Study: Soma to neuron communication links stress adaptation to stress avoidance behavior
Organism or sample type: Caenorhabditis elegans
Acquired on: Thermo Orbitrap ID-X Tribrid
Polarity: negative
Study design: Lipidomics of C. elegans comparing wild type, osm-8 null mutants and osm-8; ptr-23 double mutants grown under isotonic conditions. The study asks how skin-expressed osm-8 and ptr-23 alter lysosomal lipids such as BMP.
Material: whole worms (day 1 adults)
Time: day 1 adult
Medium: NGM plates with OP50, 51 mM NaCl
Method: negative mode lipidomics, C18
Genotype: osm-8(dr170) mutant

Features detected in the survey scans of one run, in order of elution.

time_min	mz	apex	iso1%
5.50	591.338	3.9e4	-
5.50	856.512	3.9e4	-
5.50	605.281	3.7e4	-
5.50	505.301	3.5e4	-
5.53	413.327	1.6e5	-
5.53	425.306	7.7e4	-
5.53	447.187	5.1e4	-
5.53	455.265	4.7e4	-
5.53	471.296	3.7e4	-
5.55	377.268	6.3e4	-
5.55	327.108	4.5e4	-
5.55	485.311	3.5e4	-
5.58	860.565	2.3e5	46
5.58	299.006	8.0e4	-
5.58	561.255	4.5e4	-
5.60	844.569	5.6e4	-
5.60	317.977	5.2e4	-
5.60	473.202	5.0e4	-
5.60	816.538	4.2e4	-
5.60	499.291	4.0e4	-
5.60	353.306	3.8e4	-
5.63	313.078	8.1e4	-
5.63	367.285	5.4e4	-
5.63	559.311	4.2e4	-
5.63	413.254	4.0e4	-
5.63	415.306	3.6e4	-
5.65	577.233	1.4e5	-
5.65	509.170	1.4e5	-
5.65	297.207	5.1e4	-
5.65	283.250	3.6e4	-
5.65	884.564	3.6e4	-
5.65	856.533	3.5e4	-
5.68	370.304	4.5e4	-
5.68	392.200	3.8e4	-
5.68	575.343	3.7e4	-
5.68	499.327	3.6e4	-
5.68	376.205	3.6e4	-
5.70	355.321	1.0e5	-
5.70	395.353	4.7e4	-
5.73	832.512	6.9e4	-
5.73	605.318	3.6e4	-
5.75	522.356	2.4e5	33
5.75	842.554	9.1e4	57
5.75	794.496	7.1e4	-
5.75	898.580	4.2e4	-
5.75	451.415	4.1e4	-
5.75	436.227	3.5e4	-
5.78	479.213	3.6e4	-
5.80	283.254	1.0e5	-
5.80	886.580	5.9e4	-
5.80	547.312	5.7e4	-
5.80	390.312	5.7e4	-
5.80	776.486	5.4e4	-
5.80	563.307	4.2e4	-
5.80	267.160	4.1e4	-
5.80	435.187	4.0e4	-
5.80	437.202	3.8e4	-
5.83	459.270	1.0e5	-
5.83	758.497	1.0e5	-
5.83	539.467	5.6e4	-
5.83	814.523	5.0e4	-
5.83	431.265	4.9e4	-
5.83	866.554	4.8e4	-
5.83	466.193	3.8e4	-
5.83	577.286	3.6e4	-
5.83	446.211	3.5e4	-
5.85	569.191	7.9e4	-
5.85	810.491	6.1e4	-
5.85	510.171	5.3e4	-
5.85	589.322	4.1e4	-
5.85	429.285	3.8e4	-
5.85	331.212	3.6e4	-
5.85	333.119	3.5e4	-
5.85	393.176	3.5e4	-
5.88	258.023	4.9e4	-
5.88	467.374	4.3e4	-
5.88	549.255	4.3e4	-
5.88	353.197	3.9e4	-
5.88	411.311	3.9e4	-
5.88	539.270	3.8e4	-
5.91	459.326	6.7e4	-
5.91	432.232	4.8e4	-
5.93	862.578	5.5e4	-
5.93	261.171	3.8e4	-
5.93	450.198	3.7e4	-
5.93	529.301	3.5e4	-
5.96	408.195	4.0e4	-
5.96	575.271	3.8e4	-
5.98	870.527	9.5e4	59
5.98	858.585	7.2e4	-
5.98	476.258	4.0e4	-
5.98	415.160	3.7e4	-
6.01	411.359	7.6e4	-
6.01	391.233	4.1e4	-
6.01	255.048	4.1e4	-
6.01	405.249	3.5e4	-
6.03	427.214	1.4e5	-
6.03	886.580	7.1e4	-
6.03	393.213	6.9e4	-
6.03	503.268	6.3e4	-
6.03	517.229	4.7e4	-
6.03	383.316	4.3e4	-
6.06	887.501	2.0e5	66
6.06	359.152	1.6e5	-
6.06	565.285	1.1e5	44
6.06	557.240	8.9e4	-
6.06	589.305	6.5e4	-
6.06	371.134	5.9e4	-
6.06	387.026	5.3e4	-
6.06	469.244	5.2e4	-
6.06	605.318	5.2e4	-
6.06	420.232	4.3e4	-
6.06	253.181	3.8e4	-
6.06	528.229	3.8e4	-
6.06	288.292	3.7e4	-
6.06	514.214	3.4e4	-
6.08	443.228	1.1e5	-
6.08	495.441	9.2e4	24
6.08	419.265	6.9e4	-
6.08	844.570	6.4e4	-
6.08	421.244	4.2e4	-
6.08	425.290	4.1e4	-
6.08	409.332	4.0e4	-
6.08	593.281	3.7e4	-
6.11	815.486	1.8e5	70
6.11	940.531	7.3e4	-
6.11	782.496	5.4e4	-
6.13	330.164	5.4e4	-
6.13	882.549	4.3e4	-
6.21	369.301	2.0e5	-
6.21	454.353	1.0e5	-
6.21	808.512	7.9e4	-
6.21	383.207	7.1e4	-
6.21	509.260	6.0e4	-
6.23	459.224	2.2e5	-
6.23	345.191	1.8e5	-
6.23	772.512	1.8e5	40
6.23	460.224	1.6e5	-
6.23	385.223	1.1e5	-
6.23	355.285	1.1e5	-
6.23	457.207	9.3e4	-
6.23	880.569	9.2e4	-
6.23	289.093	8.6e4	-
6.23	499.290	8.1e4	-
6.23	268.236	7.5e4	-
6.23	427.342	7.3e4	-
6.23	450.197	6.9e4	-
6.23	507.280	6.3e4	-
6.23	325.275	5.4e4	-
6.23	288.117	4.4e4	-
6.23	323.150	3.7e4	-
6.26	671.520	2.2e5	-
6.26	458.144	2.1e5	-
6.26	255.124	1.8e5	-
6.26	455.145	1.8e5	-
6.26	397.223	1.4e5	-
6.26	436.182	1.3e5	-
6.26	493.228	1.2e5	-
6.26	401.254	1.2e5	-
6.26	505.229	1.1e5	-
6.26	494.223	1.1e5	-
6.26	355.139	1.0e5	-
6.26	318.164	9.1e4	-
6.26	376.169	8.5e4	-
6.26	469.353	8.4e4	-
6.26	408.195	7.7e4	-
6.26	555.390	7.2e4	-
6.26	341.124	7.1e4	-
6.26	519.317	6.1e4	-
6.26	492.208	6.0e4	-
6.26	499.364	5.9e4	-
6.26	402.221	5.9e4	-
6.26	257.066	5.8e4	-
6.26	389.145	5.8e4	-
6.26	526.214	5.7e4	-
6.29	315.181	2.3e5	-
6.29	343.176	2.2e5	-
6.29	441.253	1.7e5	-
6.29	512.244	1.6e5	-
6.29	371.207	1.4e5	-
6.29	379.252	1.2e5	-
6.29	368.241	1.1e5	-
6.29	373.223	1.1e5	-
6.29	349.150	9.9e4	-
6.29	529.273	9.6e4	-
6.29	470.188	9.4e4	-
6.29	347.207	9.2e4	-
6.29	460.145	9.0e4	-
6.29	910.580	8.6e4	-
6.29	438.198	8.2e4	-
6.29	455.228	8.1e4	-
6.29	254.220	7.1e4	-
6.29	301.093	6.8e4	-
6.29	523.256	6.1e4	-
6.29	535.239	6.0e4	-
6.29	416.200	5.4e4	-
6.29	327.108	5.4e4	-
6.29	378.140	5.1e4	-
6.31	876.596	8.1e4	-
6.31	411.311	7.1e4	-
6.31	345.118	5.6e4	-
6.31	376.205	5.4e4	-
6.34	465.431	1.6e5	43
6.34	765.470	1.4e5	-
6.34	846.528	6.5e4	-
6.36	411.348	1.0e5	-
6.36	875.584	7.7e4	-
6.39	411.359	9.8e4	-
6.41	796.513	5.6e4	-
6.41	317.977	5.3e4	-
6.44	387.026	4.0e4	-
6.46	299.006	5.8e4	-
6.49	536.372	2.1e5	37
6.49	754.502	5.1e4	-
6.49	296.267	4.2e4	-
6.49	573.291	3.8e4	-
6.54	411.384	9.4e4	-
6.54	448.227	4.3e4	-
6.54	367.176	4.1e4	-
6.57	1048.550	8.0e4	86
6.57	274.101	5.1e4	-
6.57	575.343	4.8e4	-
6.57	607.297	4.3e4	-
6.57	257.212	3.9e4	-
6.57	587.307	3.7e4	-
6.57	479.213	3.6e4	-
6.57	513.270	3.6e4	-
6.57	270.252	3.5e4	-
6.59	325.311	1.3e5	26
6.59	896.565	7.6e4	-
6.59	860.499	6.2e4	-
6.59	499.254	4.9e4	-
6.59	455.337	4.8e4	-
6.59	310.202	4.7e4	-
6.59	474.242	4.6e4	-
6.59	267.160	4.5e4	-
6.59	443.301	4.2e4	-
6.59	433.171	4.1e4	-
6.59	253.181	3.9e4	-
6.62	887.518	1.2e5	43
6.62	870.528	6.8e4	-
6.62	605.318	5.8e4	-
6.62	483.332	5.5e4	-
6.62	561.328	5.1e4	-
6.62	434.211	4.7e4	-
6.62	427.270	4.6e4	-
6.62	331.212	4.4e4	-
6.62	483.369	4.4e4	-
6.62	577.286	4.2e4	-
6.62	559.348	4.2e4	-
6.62	946.559	4.1e4	-
6.62	416.237	4.0e4	-
6.62	397.295	3.9e4	-
6.62	543.281	3.9e4	-
6.64	311.295	1.2e5	-
6.64	339.326	9.9e4	-
6.64	459.296	4.7e4	-
6.64	529.301	4.7e4	-
6.64	388.205	4.5e4	-
6.64	457.317	4.5e4	-
6.64	321.192	4.4e4	-
6.64	383.316	4.3e4	-
6.64	395.316	4.3e4	-
6.64	435.187	4.3e4	-
6.64	353.196	4.2e4	-
6.64	603.302	4.1e4	-
6.64	490.237	3.9e4	-
6.64	409.296	3.9e4	-
6.64	357.264	3.9e4	-
6.64	362.190	3.8e4	-
6.64	587.343	3.7e4	-
6.64	573.328	3.6e4	-
6.64	474.286	3.5e4	-
6.67	774.528	7.6e4	41
6.67	376.169	5.3e4	-
6.67	387.275	5.2e4	-
6.67	529.228	4.2e4	-
6.67	254.220	4.2e4	-
6.67	289.993	3.6e4	-
6.67	439.379	3.5e4	-
6.69	753.470	1.3e5	-
6.69	634.399	1.2e5	38
6.69	856.570	5.3e4	-
6.74	564.426	5.8e4	-
6.74	387.026	4.2e4	-
6.74	454.193	4.2e4	-
6.74	258.023	3.5e4	-
6.74	494.223	3.5e4	-
6.77	844.570	7.3e4	-
6.77	773.516	4.9e4	-
6.77	297.097	4.1e4	-
6.79	646.347	1.0e5	52
6.79	818.487	7.9e4	47
6.79	305.023	6.9e4	-
6.79	880.570	4.0e4	-
6.79	510.219	3.9e4	-
6.84	381.009	3.7e4	-
6.87	298.283	1.5e5	-
6.87	888.596	1.1e5	59
6.90	872.544	1.5e5	56
6.90	810.528	1.1e5	48
6.90	445.353	5.2e4	-
6.90	593.281	3.6e4	-
6.95	313.078	3.6e4	-
6.97	441.358	2.1e5	24
6.97	760.549	7.8e4	-
6.97	776.544	6.4e4	-
7.00	397.296	3.5e4	-
7.02	817.501	1.7e5	57
7.02	437.203	3.8e4	-
7.05	645.295	6.9e4	51
7.05	863.519	6.6e4	-
7.05	445.280	4.3e4	-
7.05	260.158	4.0e4	-
7.05	537.255	3.9e4	-
7.05	339.217	3.8e4	-
7.05	477.307	3.4e4	-
7.07	760.513	9.6e4	45
7.07	1024.549	6.8e4	-
7.07	796.512	6.4e4	-
7.07	583.189	5.5e4	-
7.07	515.322	4.2e4	-
7.07	459.187	4.0e4	-
7.07	443.301	3.9e4	-
7.10	561.255	4.6e4	-
7.10	551.307	3.6e4	-
7.15	756.517	1.1e5	-
7.15	778.502	9.5e4	-
7.15	513.270	4.0e4	-
7.15	870.585	3.8e4	-
7.17	573.255	3.5e4	-
7.17	510.219	3.5e4	-
7.20	299.006	6.1e4	-
7.20	454.192	4.5e4	-
7.20	401.291	3.5e4	-
7.23	503.213	9.1e4	-
7.23	767.486	7.7e4	49
7.23	760.548	5.0e4	-
7.23	930.547	3.6e4	-
7.25	383.353	1.3e5	-
7.25	507.366	9.2e4	-
7.25	423.384	7.9e4	-
7.25	415.161	5.1e4	-
7.25	794.504	4.0e4	-
7.25	284.122	3.6e4	-
7.28	397.332	8.3e4	-
7.28	368.317	6.9e4	-
7.28	457.317	3.5e4	-
7.30	968.562	2.1e5	66
7.30	889.536	7.8e4	60
7.30	362.190	4.9e4	-
7.30	416.022	3.6e4	-
7.30	477.197	3.5e4	-
7.33	1050.565	7.5e4	-
7.33	405.249	3.9e4	-
7.33	633.349	3.7e4	-
7.33	402.221	3.6e4	-
7.35	389.145	5.4e4	-
7.38	411.202	4.0e4	-
7.40	963.520	1.5e5	63
7.40	457.426	4.6e4	-
7.43	786.528	1.2e5	-
7.43	471.296	4.0e4	-
7.43	499.254	4.0e4	-
7.43	397.259	3.5e4	-
7.45	295.119	7.1e4	-
7.45	892.531	5.8e4	-
7.45	760.513	4.7e4	-
7.45	436.227	3.5e4	-
7.48	758.533	1.5e5	40
7.48	494.223	5.1e4	-
7.50	372.174	4.2e4	-
7.53	798.528	1.6e5	47
7.53	720.460	8.3e4	-
7.56	323.295	1.7e5	-
7.56	743.486	7.9e4	-
7.58	499.291	3.5e4	-
7.61	874.559	1.3e5	57
7.61	910.580	4.8e4	-
7.61	607.297	3.7e4	-
7.61	535.239	3.7e4	-
7.61	547.239	3.6e4	-
7.61	309.134	3.5e4	-
7.63	918.546	1.4e5	42
7.63	839.518	4.6e4	-
7.63	409.296	3.8e4	-
7.66	889.536	6.8e4	-
7.66	787.532	6.1e4	-
7.66	445.280	5.6e4	-
7.66	573.328	4.8e4	-
7.66	645.295	4.6e4	-
7.66	353.342	3.9e4	-
7.66	551.307	3.8e4	-
7.66	411.238	3.7e4	-
7.66	593.281	3.6e4	-
7.66	443.301	3.5e4	-
7.68	1050.565	5.4e4	-
7.68	756.517	5.0e4	-
7.68	603.302	4.8e4	-
7.68	397.295	4.4e4	-
